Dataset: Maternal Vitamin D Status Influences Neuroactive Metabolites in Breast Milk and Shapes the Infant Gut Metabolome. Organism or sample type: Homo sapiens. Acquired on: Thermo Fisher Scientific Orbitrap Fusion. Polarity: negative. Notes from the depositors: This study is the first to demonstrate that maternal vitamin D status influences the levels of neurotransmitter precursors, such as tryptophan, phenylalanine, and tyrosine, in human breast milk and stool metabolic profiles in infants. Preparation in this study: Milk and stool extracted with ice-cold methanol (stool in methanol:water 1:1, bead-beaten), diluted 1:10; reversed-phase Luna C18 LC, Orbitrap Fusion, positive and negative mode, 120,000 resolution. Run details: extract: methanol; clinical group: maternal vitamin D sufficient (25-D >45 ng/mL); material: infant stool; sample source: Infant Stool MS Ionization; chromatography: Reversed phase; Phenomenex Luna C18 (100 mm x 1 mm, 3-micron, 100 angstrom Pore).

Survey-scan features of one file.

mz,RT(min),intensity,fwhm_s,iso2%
219.107,11.37,4.3e4,9,-
144.067,11.40,7.5e4,6,-
191.020,11.41,5.5e4,74,-
161.046,11.43,7.6e4,15,-
117.019,11.43,6.1e4,18,-
271.070,11.43,2.4e4,8,-
394.010,11.43,6.0e4,9,-
348.005,11.43,5.9e4,9,-
407.172,11.43,3.9e4,6,-
349.012,11.43,3.5e4,8,39
115.040,11.43,2.9e4,9,-
112.985,11.45,4.7e4,5,-
117.929,11.45,3.7e4,6,-
145.931,11.46,1.1e5,2,-
144.067,11.46,7.1e4,5,-
202.085,11.46,2.0e4,3,-
145.931,11.50,1.0e5,2,-
117.929,11.50,3.4e4,3,-
145.051,11.51,6.3e4,7,-
144.067,11.53,7.4e4,12,-
129.019,11.53,1.9e4,85,-
146.939,11.53,5.0e4,7,-
121.029,11.54,4.8e4,8,-
112.985,11.55,4.8e4,3,-
117.929,11.56,3.5e4,5,-
202.071,11.56,1.8e4,3,-
291.989,11.59,3.4e4,9,-
146.939,11.61,5.0e4,22,-
112.986,11.61,5.0e4,6,-
115.040,11.61,3.2e4,6,-
145.931,11.62,1.2e5,2,-
129.056,11.62,1.1e5,9,-
357.076,11.62,4.7e4,11,-
145.051,11.64,9.1e4,9,-
145.931,11.65,1.2e5,2,-
115.040,11.65,3.3e4,3,-
202.071,11.65,1.8e4,13,-
145.051,11.66,7.8e4,1,-
131.035,11.67,2.5e4,540,-
145.051,11.69,8.3e4,2,-
117.019,11.69,6.1e4,12,-
145.931,11.69,1.2e5,5,-
121.029,11.69,4.9e4,6,-
115.040,11.70,3.8e4,3,-
357.985,11.72,2.0e4,8,-
129.056,11.73,1.1e5,3,-
385.980,11.73,2.8e4,8,-
112.986,11.74,5.1e4,8,-
196.049,11.74,2.2e4,8,-
391.112,11.75,5.6e4,6,-
339.974,11.75,3.4e4,8,-
294.977,11.75,3.1e4,7,-
340.982,11.75,2.4e4,8,-
145.051,11.77,1.0e5,5,-
211.047,11.80,2.4e4,12,-
117.929,11.81,4.2e4,8,-
121.029,11.81,4.7e4,7,-
128.035,11.83,2.7e4,13,-
144.067,11.84,6.8e4,4,-
358.047,11.84,3.2e4,9,-
145.931,11.84,1.1e5,5,-
260.133,11.84,9.9e4,9,-
117.019,11.84,6.5e4,3,-
112.986,11.84,5.2e4,5,-
202.071,11.84,2.0e4,6,-
129.056,11.85,1.2e5,5,-
303.120,11.86,2.2e4,9,-
117.019,11.87,5.6e4,3,-
273.109,11.87,4.5e4,9,-
117.929,11.88,4.2e4,4,-
145.931,11.89,1.2e5,5,-
324.023,11.91,1.0e5,8,12
144.067,11.91,7.0e4,2,-
202.084,11.91,1.9e4,9,-
117.019,11.92,5.8e4,3,-
121.029,11.92,4.3e4,4,-
129.056,11.93,1.1e5,4,-
115.040,11.96,8.7e4,2,-
121.029,11.97,4.4e4,11,-
118.059,11.97,3.0e4,4,-
115.040,11.99,8.7e4,4,-
128.035,11.99,3.5e4,5,-
261.978,11.99,9.0e4,10,-
216.980,11.99,2.5e4,8,-
288.030,11.99,2.1e4,6,-
129.056,12.01,1.1e5,5,-
229.072,12.02,6.0e4,14,-
128.035,12.03,3.4e4,3,-
129.056,12.05,1.2e5,4,-
117.929,12.05,4.0e4,10,-
115.040,12.06,7.4e4,7,-
144.067,12.07,7.1e4,15,-
202.071,12.07,2.4e4,7,-
117.019,12.08,6.0e4,3,-
112.986,12.08,5.0e4,7,-
482.143,12.10,2.0e4,9,-
146.939,12.11,4.2e4,25,-
293.950,12.11,3.1e4,7,-
117.019,12.11,6.3e4,8,-
289.973,12.11,2.6e4,19,-
129.056,12.16,1.1e5,4,-
157.051,12.16,4.3e4,5,-
182.054,12.17,1.2e5,3,-
117.929,12.17,4.2e4,5,-
115.040,12.18,4.3e4,7,-
163.040,12.20,5.6e4,4,-
157.051,12.20,6.7e4,3,-
106.041,12.21,2.0e4,79,-
249.038,12.22,3.1e4,9,-
157.051,12.23,7.3e4,6,-
163.040,12.23,7.4e4,4,-
135.045,12.23,5.9e4,8,-
363.108,12.23,4.5e4,6,-
280.975,12.23,3.6e4,9,35
416.020,12.23,2.3e4,6,-
112.986,12.25,5.0e4,10,-
151.040,12.25,3.5e4,9,-
442.900,12.25,1.9e4,8,-
369.068,12.26,3.4e4,9,-
117.019,12.27,5.5e4,8,-
117.056,12.27,5.0e4,4,-
143.071,12.28,2.5e4,342,-
187.061,12.28,2.2e4,12,-
117.929,12.28,3.9e4,7,-
202.071,12.30,2.0e4,3,-
328.151,12.31,8.3e4,8,-
117.929,12.31,3.7e4,2,-
188.093,12.31,2.7e4,8,-
144.067,12.32,7.2e4,12,-
121.029,12.32,4.8e4,11,-
112.986,12.32,4.8e4,3,-
117.056,12.34,4.4e4,8,-
146.939,12.36,4.3e4,5,-
117.929,12.38,4.6e4,8,-
121.029,12.38,4.3e4,4,-
112.986,12.39,5.4e4,5,-
191.020,12.42,4.5e4,15,-
144.067,12.43,6.9e4,3,-
117.019,12.44,6.0e4,7,-
369.178,12.44,1.8e4,9,-
112.985,12.45,5.7e4,3,-
161.046,12.45,2.5e4,214,-
101.941,12.46,1.9e4,176,-
121.029,12.47,4.2e4,8,-
144.067,12.48,6.9e4,4,-
350.858,12.48,2.0e4,81,-
202.084,12.49,1.8e4,15,-
146.939,12.49,4.4e4,5,-
159.086,12.49,2.1e4,19,-
117.019,12.50,5.7e4,4,-
117.929,12.51,4.3e4,6,-
469.781,12.52,2.0e4,78,-
129.056,12.53,1.1e5,5,-
431.222,12.53,4.4e4,9,-
115.040,12.53,3.1e4,14,-
112.986,12.55,5.2e4,6,-
190.054,12.56,7.3e4,7,-
309.119,12.56,2.3e4,9,-
138.056,12.57,4.9e4,2,-
117.929,12.58,4.5e4,4,-
117.019,12.59,5.7e4,4,-
121.029,12.59,4.1e4,4,-
129.056,12.61,1.0e5,2,-
112.986,12.61,5.1e4,5,-
182.046,12.61,2.4e4,7,-
138.056,12.63,9.2e4,7,-
121.029,12.63,4.0e4,3,-
339.166,12.63,1.9e4,9,-
372.973,12.63,1.8e4,8,-
129.056,12.66,1.2e5,9,-
117.019,12.66,5.7e4,5,-
237.930,12.67,2.0e4,154,-
252.088,12.68,3.1e4,8,-
485.188,12.68,3.0e4,10,-
117.929,12.69,4.7e4,5,-
121.029,12.70,4.6e4,13,-
462.037,12.70,3.0e4,8,-
174.956,12.71,5.1e4,105,-
233.931,12.71,6.7e4,280,9
112.986,12.72,5.5e4,5,-
117.929,12.72,4.7e4,3,-
144.067,12.74,7.0e4,16,-
137.024,12.74,2.8e4,7,-
349.107,12.74,2.7e4,9,-
236.926,12.74,2.2e4,91,-
114.934,12.77,2.1e4,141,-
129.056,12.78,1.1e5,4,-
324.156,12.78,6.3e4,11,-
179.035,12.80,4.6e4,24,-
117.019,12.81,5.8e4,7,-
112.986,12.81,5.4e4,7,-
353.145,12.84,2.3e4,8,-
220.065,12.84,2.0e4,6,-
145.051,12.85,5.2e4,6,-
115.040,12.85,3.7e4,10,-
325.072,12.87,3.3e4,9,-
335.125,12.87,1.9e4,10,-
117.019,12.87,5.8e4,5,-
236.930,12.87,4.6e4,264,-
261.851,12.87,3.5e4,105,-
229.988,12.87,2.6e4,9,-
273.978,12.88,5.5e4,9,-
112.986,12.90,5.3e4,3,-
274.986,12.90,1.9e4,9,-
237.077,12.91,1.8e4,7,-
188.093,12.91,5.9e4,7,-
159.066,12.92,9.7e4,5,-
144.067,12.93,6.8e4,4,-
202.071,12.93,2.0e4,5,-
145.051,12.93,5.2e4,3,-
159.066,12.95,1.1e5,6,-
117.929,12.95,4.4e4,3,-
112.986,12.96,6.0e4,3,-
121.029,12.96,4.4e4,7,-
115.040,12.96,3.5e4,2,-
129.056,12.96,1.1e5,10,-
144.067,12.99,6.6e4,4,-
117.019,12.99,6.2e4,9,-
112.986,13.00,5.7e4,6,-
121.029,13.01,4.2e4,3,-
117.929,13.03,4.9e4,4,-
397.171,13.03,2.4e4,10,-
144.067,13.05,7.5e4,5,-
327.108,13.06,2.0e4,8,-
241.119,13.07,1.2e5,8,-
117.019,13.09,6.0e4,6,-
112.986,13.09,5.9e4,3,-
117.929,13.09,4.7e4,4,-
129.056,13.10,1.1e5,5,-
427.234,13.10,1.1e5,9,4
498.784,13.12,2.0e4,80,-
145.051,13.12,5.2e4,2,-
121.029,13.12,4.2e4,5,-
131.071,13.12,3.7e4,47,-
233.155,13.12,2.8e4,428,-
264.107,13.13,2.8e4,8,-
117.929,13.15,4.5e4,2,-
112.986,13.15,5.8e4,3,-
377.135,13.16,9.9e4,8,-
131.071,13.17,3.9e4,6,-
191.020,13.18,4.5e4,247,-
211.098,13.18,2.3e4,16,-
115.040,13.19,2.7e4,13,-
202.071,13.19,1.8e4,3,-
117.019,13.20,6.1e4,13,-
239.060,13.20,2.9e4,457,-
471.245,13.22,1.9e4,8,-
144.067,13.23,6.9e4,3,-
112.986,13.23,5.7e4,2,-
117.929,13.24,4.3e4,6,-
441.198,13.24,2.3e4,7,-
129.056,13.25,1.1e5,9,-
145.051,13.27,5.0e4,4,-
117.929,13.28,4.7e4,6,-
144.067,13.29,7.2e4,3,-
121.029,13.29,4.8e4,13,-
144.067,13.33,7.4e4,5,-
112.986,13.33,5.9e4,6,-
145.051,13.34,5.0e4,4,-
227.997,13.34,4.1e4,12,-
129.056,13.36,1.0e5,3,-
121.029,13.38,4.1e4,4,-
112.986,13.39,5.7e4,9,-
145.051,13.39,4.9e4,7,-
129.056,13.40,1.1e5,4,-
359.125,13.41,5.7e4,9,-
302.114,13.42,4.5e4,7,-
243.124,13.42,1.8e4,12,-
215.092,13.43,3.6e4,28,-
338.172,13.44,9.6e4,11,-
117.929,13.44,4.6e4,7,-
129.056,13.45,1.1e5,3,-
117.019,13.45,5.8e4,7,-
239.903,13.45,2.3e4,94,-
121.029,13.45,4.0e4,3,-
206.973,13.45,2.6e4,112,-
225.897,13.46,3.0e4,86,-
341.999,13.46,1.8e4,24,-
144.067,13.48,7.2e4,7,-
201.113,13.50,2.4e4,23,-
307.176,13.51,2.0e4,10,-
477.180,13.52,2.0e4,10,-
129.056,13.54,1.1e5,5,-
117.929,13.54,4.7e4,12,-
145.051,13.54,5.3e4,5,-
420.841,13.54,1.9e4,82,-
121.029,13.56,4.5e4,8,-
217.108,13.58,6.8e4,9,-
127.076,13.58,1.8e4,12,-
132.075,13.59,5.1e4,2,-
145.051,13.60,4.9e4,4,-
442.190,13.60,5.2e4,8,-
144.067,13.61,7.5e4,6,-
129.056,13.62,1.1e5,10,-
117.019,13.62,6.1e4,11,-
121.029,13.64,5.6e4,3,-
207.931,13.66,1.1e5,5,-
112.986,13.67,5.6e4,7,-
503.280,13.67,3.4e4,9,-
243.135,13.67,3.0e4,9,-
145.051,13.68,4.7e4,9,-
144.045,13.68,3.2e4,7,-
117.019,13.69,5.7e4,8,-
188.035,13.70,9.0e4,10,-
144.067,13.70,6.8e4,10,-
202.071,13.73,1.9e4,6,-
468.246,13.75,2.0e4,9,-
165.019,13.76,5.2e4,11,-
122.033,13.77,5.4e4,4,-
172.098,13.78,1.1e5,4,-
117.929,13.78,4.1e4,13,-
230.996,13.78,3.6e4,15,-
199.059,13.78,3.3e4,16,-
208.062,13.79,5.3e4,8,-
145.051,13.79,4.7e4,2,-
132.075,13.79,1.2e5,11,-
316.061,13.79,3.5e4,6,-
311.957,13.80,2.4e4,9,-
172.098,13.81,1.1e5,3,-
203.092,13.83,2.2e4,11,-
129.056,13.86,1.1e5,19,-
117.019,13.86,5.7e4,7,-
427.234,13.87,4.8e4,9,-
202.072,13.87,1.9e4,9,-
207.931,13.88,1.1e5,11,-
361.140,13.88,2.6e4,9,-
318.004,13.88,2.1e4,7,-
183.066,13.89,9.6e4,2,-
112.986,13.91,5.8e4,6,-
117.929,13.91,4.2e4,4,-
144.067,13.93,7.1e4,5,-
202.108,13.93,4.9e4,5,-
165.019,13.95,6.5e4,15,-
184.070,13.96,7.5e4,3,-
273.125,13.96,6.6e4,8,-
121.029,13.97,8.8e4,6,-
117.019,13.97,5.9e4,5,-
202.071,13.98,1.9e4,7,-
145.931,13.99,1.2e5,6,-
202.108,13.99,6.2e4,8,-
327.988,13.99,4.7e4,8,-
139.076,13.99,5.4e4,7,-
157.051,14.02,5.5e4,11,-
179.035,14.04,1.8e4,13,-
112.986,14.05,5.9e4,4,-
255.135,14.05,4.5e4,9,-
189.077,14.08,9.6e4,6,-
185.082,14.10,6.6e4,11,-
144.067,14.11,7.0e4,11,-
145.051,14.13,5.3e4,18,-
115.040,14.13,2.7e4,247,-
121.029,14.14,5.4e4,9,-
291.181,14.16,1.1e5,8,-
341.999,14.16,2.5e4,20,-
207.931,14.17,1.1e5,22,-
523.255,14.17,2.7e4,9,-
117.929,14.18,4.3e4,6,-
192.929,14.18,2.9e4,121,-
498.784,14.19,2.4e4,8,-
132.868,14.20,5.8e4,2,-
134.865,14.20,3.6e4,2,-
134.866,14.20,2.3e4,2,-
102.949,14.21,8.1e4,2,-
482.789,14.21,5.1e4,2,-
340.854,14.21,4.6e4,2,-
334.863,14.21,4.4e4,2,-
188.933,14.21,4.1e4,2,-
123.946,14.21,4.1e4,3,-
453.786,14.21,3.5e4,3,-
484.789,14.21,3.1e4,2,-
308.864,14.21,2.9e4,2,-
321.872,14.21,2.7e4,2,-
305.860,14.21,2.6e4,3,-
455.786,14.21,2.5e4,2,-
148.919,14.21,2.4e4,3,-
194.924,14.21,2.3e4,3,-
240.911,14.21,2.3e4,3,-
144.943,14.21,2.3e4,3,-
231.932,14.21,6.0e4,6,-
203.937,14.21,3.5e4,7,-
283.155,14.21,2.6e4,9,-
509.269,14.23,4.3e4,10,-
112.986,14.24,6.1e4,10,-
428.211,14.24,5.6e4,9,4
117.019,14.25,5.6e4,3,-
147.045,14.25,5.4e4,2,-
289.166,14.25,1.9e4,11,-
129.056,14.26,1.0e5,16,-
202.071,14.26,1.9e4,7,-
144.067,14.27,6.9e4,11,-
117.929,14.28,4.1e4,7,-
206.082,14.29,9.3e4,8,-
145.051,14.29,4.9e4,4,-
119.050,14.30,5.4e4,4,-
117.019,14.30,5.1e4,2,-
384.030,14.32,1.8e4,6,-
272.024,14.33,7.6e4,12,-
233.043,14.33,4.4e4,7,-
264.981,14.33,3.8e4,8,-
318.117,14.34,6.7e4,9,-
